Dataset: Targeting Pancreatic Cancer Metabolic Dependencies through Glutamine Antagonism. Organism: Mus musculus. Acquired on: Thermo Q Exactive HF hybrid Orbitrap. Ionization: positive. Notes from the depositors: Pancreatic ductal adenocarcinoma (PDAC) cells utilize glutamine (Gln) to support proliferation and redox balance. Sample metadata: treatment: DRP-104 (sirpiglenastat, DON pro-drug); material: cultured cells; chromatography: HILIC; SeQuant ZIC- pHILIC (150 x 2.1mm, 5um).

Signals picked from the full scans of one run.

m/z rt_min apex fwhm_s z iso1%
144.1381 3.78 4.4e4 18 - -
598.5747 3.78 4.2e4 49 - -
781.5533 3.78 4.0e4 40 - -
487.2205 3.78 3.6e4 38 - -
186.2212 3.78 3.6e4 43 - -
77.9945 3.80 1.3e5 12 - -
103.9556 3.80 1.1e5 68 - -
638.5684 3.80 9.6e4 64 1 47
212.0400 3.80 8.4e4 29 - -
445.1630 3.80 7.6e4 42 - -
398.8975 3.80 7.2e4 10 - -
782.6020 3.80 6.0e4 43 - -
77.9612 3.80 5.6e4 15 - -
97.0763 3.80 4.5e4 26 - -
864.6426 3.80 4.1e4 30 - -
348.1543 3.80 3.7e4 12 - -
415.0411 3.80 3.7e4 8 - -
243.1485 3.80 3.5e4 32 - -
187.1267 3.80 3.2e4 28 - -
121.8477 3.83 1.9e5 10 - -
749.6189 3.83 1.3e5 69 - -
77.9835 3.83 1.1e5 9 - -
78.0052 3.83 6.9e4 10 - -
113.0710 3.83 4.4e4 67 - -
110.0602 3.83 3.9e4 26 - -
77.9718 3.85 1.4e5 11 - -
77.9823 3.85 9.5e4 11 - -
620.5952 3.85 6.9e4 64 - -
384.2196 3.85 5.9e4 56 - -
185.9839 3.85 3.7e4 16 - -
169.0757 3.88 1.2e5 20 - -
332.3301 3.88 7.4e4 85 - -
782.6048 3.88 4.8e4 15 - -
184.9916 3.88 3.8e4 11 - -
336.1796 3.88 3.5e4 15 - -
216.0617 3.88 3.5e4 14 - -
77.9490 3.90 3.3e4 6 - -
78.0061 3.92 7.4e4 10 - -
206.1384 3.92 6.0e4 31 - -
121.8940 3.92 5.2e4 14 - -
207.0041 3.92 3.9e4 18 - -
702.5406 3.94 1.6e5 162 - -
265.9785 3.94 4.9e4 18 - -
271.3180 3.94 3.9e4 23 - -
783.6059 3.94 3.9e4 16 - -
621.5994 3.94 3.8e4 19 - -
627.5327 3.94 3.6e4 18 - -
331.0011 3.94 3.3e4 27 - -
121.8515 3.97 1.2e5 8 - -
748.5776 3.97 7.6e4 52 - -
137.0706 3.97 6.2e4 16 - -
249.1842 3.97 4.8e4 62 - -
121.8501 3.99 1.6e5 5 - -
121.8280 3.99 1.5e5 5 - -
121.8721 3.99 1.4e5 9 - -
77.9955 3.99 1.2e5 5 - -
77.9834 3.99 8.8e4 20 - -
78.0067 3.99 6.5e4 9 - -
315.2997 3.99 3.4e4 45 - -
151.0322 3.99 3.2e4 8 - -
270.3147 4.01 1.5e5 142 - -
145.9852 4.01 1.3e5 65 - -
77.9726 4.01 1.3e5 14 - -
817.6473 4.01 8.6e4 72 - -
77.9943 4.03 1.4e5 7 - -
183.0042 4.03 7.5e4 38 - -
237.9105 4.03 5.0e4 31 - -
134.0809 4.03 4.2e4 21 - -
664.5250 4.03 4.1e4 30 - -
778.5715 4.03 3.4e4 22 - -
182.0089 4.03 3.2e4 15 - -
365.2059 4.06 1.6e5 136 - -
121.8477 4.06 1.5e5 7 - -
121.8700 4.06 1.5e5 12 - -
298.0959 4.06 1.2e5 31 - -
130.0861 4.06 1.1e5 33 - -
395.3983 4.06 7.9e4 54 - -
192.0685 4.06 4.4e4 35 - -
750.6241 4.06 4.4e4 32 - -
243.2061 4.06 3.4e4 33 - -
749.5868 4.06 3.2e4 14 - -
581.5482 4.09 6.3e4 73 - -
86.0605 4.11 1.6e5 20 - -
77.9715 4.11 1.2e5 7 - -
302.3043 4.11 5.9e4 42 - -
353.2058 4.11 4.2e4 19 - -
807.5687 4.11 3.3e4 10 - -
121.8263 4.14 1.5e5 12 - -
181.1080 4.14 1.2e5 31 - -
355.0623 4.14 1.1e5 24 - -
99.0555 4.14 5.8e4 80 - -
532.4374 4.14 5.6e4 64 - -
116.0706 4.14 3.6e4 35 - -
213.0945 4.16 1.4e5 23 - -
77.9940 4.16 1.3e5 9 - -
400.2429 4.16 1.2e5 136 - -
178.0287 4.16 9.3e4 32 - -
355.2872 4.16 6.1e4 57 - -
799.6652 4.16 5.0e4 144 - -
515.4110 4.16 3.6e4 20 - -
